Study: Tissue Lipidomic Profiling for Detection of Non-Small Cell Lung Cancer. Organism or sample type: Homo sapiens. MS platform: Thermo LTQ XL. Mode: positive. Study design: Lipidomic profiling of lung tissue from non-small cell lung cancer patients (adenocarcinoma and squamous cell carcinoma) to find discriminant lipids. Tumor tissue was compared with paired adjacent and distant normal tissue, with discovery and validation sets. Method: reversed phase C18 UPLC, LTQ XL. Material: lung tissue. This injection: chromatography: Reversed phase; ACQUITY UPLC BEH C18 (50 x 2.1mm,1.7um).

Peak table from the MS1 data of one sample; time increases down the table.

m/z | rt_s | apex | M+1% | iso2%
1493.019 | 998 | 2.7e5 | - | -
121.122 | 999 | 1.5e6 | - | -
858.756 | 999 | 9.0e5 | 47 | 10
884.772 | 999 | 8.5e5 | 53 | 11
948.802 | 1000 | 2.5e6 | 59 | -
429.372 | 1000 | 5.2e5 | 21 | -
922.788 | 1002 | 1.2e7 | 66 | 31
102.533 | 1002 | 7.1e5 | - | -
714.619 | 1002 | 5.5e5 | 41 | 9
102.645 | 1002 | 4.6e5 | - | -
974.816 | 1002 | 4.0e5 | 64 | -
820.740 | 1006 | 1.6e6 | 50 | 9
846.757 | 1007 | 9.3e6 | 58 | 15
872.774 | 1009 | 6.4e7 | 62 | 20
898.788 | 1009 | 5.5e7 | 63 | 24
100.090 | 1009 | 7.5e5 | - | -
927.820 | 1010 | 1.0e6 | 27 | 6
121.122 | 1012 | 1.6e6 | - | -
1363.207 | 1014 | 4.1e6 | 106 | 48
690.619 | 1014 | 3.1e6 | 51 | 9
1495.036 | 1014 | 2.7e5 | 79 | 38
103.111 | 1014 | 2.6e5 | - | -
950.818 | 1017 | 2.8e6 | 60 | -
860.772 | 1017 | 1.4e6 | 52 | 10
1470.026 | 1017 | 8.6e5 | 43 | -
102.757 | 1017 | 4.8e5 | - | -
886.788 | 1018 | 1.7e6 | 61 | 11
976.832 | 1018 | 5.1e5 | 62 | 24
834.755 | 1018 | 2.6e5 | 59 | 17
952.829 | 1019 | 8.6e5 | 38 | 11
924.803 | 1020 | 8.9e6 | 66 | -
102.869 | 1020 | 3.5e5 | - | -
100.202 | 1021 | 2.7e5 | - | -
102.757 | 1022 | 5.1e5 | - | -
1289.188 | 1024 | 5.0e5 | 93 | 50
874.830 | 1025 | 3.6e5 | 61 | 19
900.803 | 1026 | 3.8e7 | 63 | 26
1315.207 | 1026 | 1.6e7 | 101 | 47
666.619 | 1026 | 5.0e6 | 47 | 7
100.091 | 1026 | 2.3e6 | - | -
100.202 | 1026 | 1.4e6 | - | -
822.756 | 1026 | 1.3e6 | 45 | 11
146.248 | 1026 | 1.0e6 | - | -
146.136 | 1026 | 1.0e6 | - | -
369.352 | 1026 | 5.4e5 | 20 | -
100.314 | 1026 | 5.3e5 | - | -
146.359 | 1026 | 4.2e5 | - | -
874.789 | 1026 | 6.4e7 | 61 | 20
848.773 | 1026 | 1.4e7 | 56 | 15
874.819 | 1028 | 3.4e5 | 57 | 20
874.745 | 1028 | 3.0e5 | 59 | 19
1341.218 | 1028 | 2.6e5 | 96 | 49
100.091 | 1029 | 1.9e6 | - | -
978.848 | 1033 | 3.1e5 | 67 | -
952.834 | 1033 | 2.0e6 | 62 | -
888.803 | 1034 | 1.7e6 | 55 | 12
862.788 | 1034 | 9.4e5 | 52 | 13
926.818 | 1037 | 5.4e6 | 64 | -
102.981 | 1037 | 3.2e5 | - | -
100.315 | 1040 | 1.0e6 | - | -
930.847 | 1041 | 1.3e6 | 49 | 12
876.804 | 1042 | 3.2e7 | 62 | 21
100.538 | 1042 | 3.5e5 | - | -
902.819 | 1043 | 2.2e7 | 64 | 29
850.788 | 1043 | 1.0e7 | 59 | 16
121.122 | 1043 | 1.9e6 | - | -
100.315 | 1043 | 1.3e6 | - | -
100.426 | 1043 | 8.4e5 | - | -
928.832 | 1044 | 2.4e6 | 62 | -
824.771 | 1045 | 8.7e5 | 46 | 11
121.122 | 1046 | 1.9e6 | - | -
1319.237 | 1047 | 3.4e6 | 101 | 47
1293.220 | 1047 | 5.5e5 | 103 | 36
121.122 | 1048 | 2.0e6 | - | -
954.849 | 1049 | 7.6e5 | 58 | -
103.111 | 1049 | 2.8e5 | - | -
121.122 | 1050 | 1.9e6 | - | -
890.818 | 1050 | 6.8e5 | 51 | 12
864.802 | 1051 | 3.4e5 | 49 | 11
103.111 | 1052 | 2.9e5 | - | -
102.127 | 1053 | 5.7e5 | - | -
102.127 | 1055 | 6.5e5 | - | -
121.122 | 1056 | 1.7e6 | - | -
100.539 | 1056 | 3.4e5 | - | -
956.864 | 1056 | 2.9e5 | 59 | -
930.849 | 1057 | 1.6e6 | 56 | -
904.835 | 1058 | 7.6e6 | 64 | 28
932.863 | 1058 | 1.2e6 | 52 | 11
100.539 | 1058 | 4.5e5 | - | -
103.111 | 1058 | 2.9e5 | - | -
100.650 | 1058 | 2.9e5 | - | -
878.819 | 1059 | 5.0e6 | 59 | 19
852.803 | 1061 | 7.2e5 | 49 | 10
102.127 | 1067 | 6.8e5 | - | -
103.111 | 1067 | 2.9e5 | - | -
102.127 | 1068 | 6.8e5 | - | -
102.127 | 1070 | 6.8e5 | - | -
932.865 | 1073 | 6.2e5 | 54 | -
958.880 | 1073 | 2.4e5 | 51 | -
102.127 | 1074 | 7.1e5 | - | -
906.850 | 1075 | 9.4e5 | 59 | 11
121.122 | 1076 | 2.0e6 | - | -
102.127 | 1076 | 6.7e5 | - | -
121.122 | 1078 | 1.9e6 | - | -
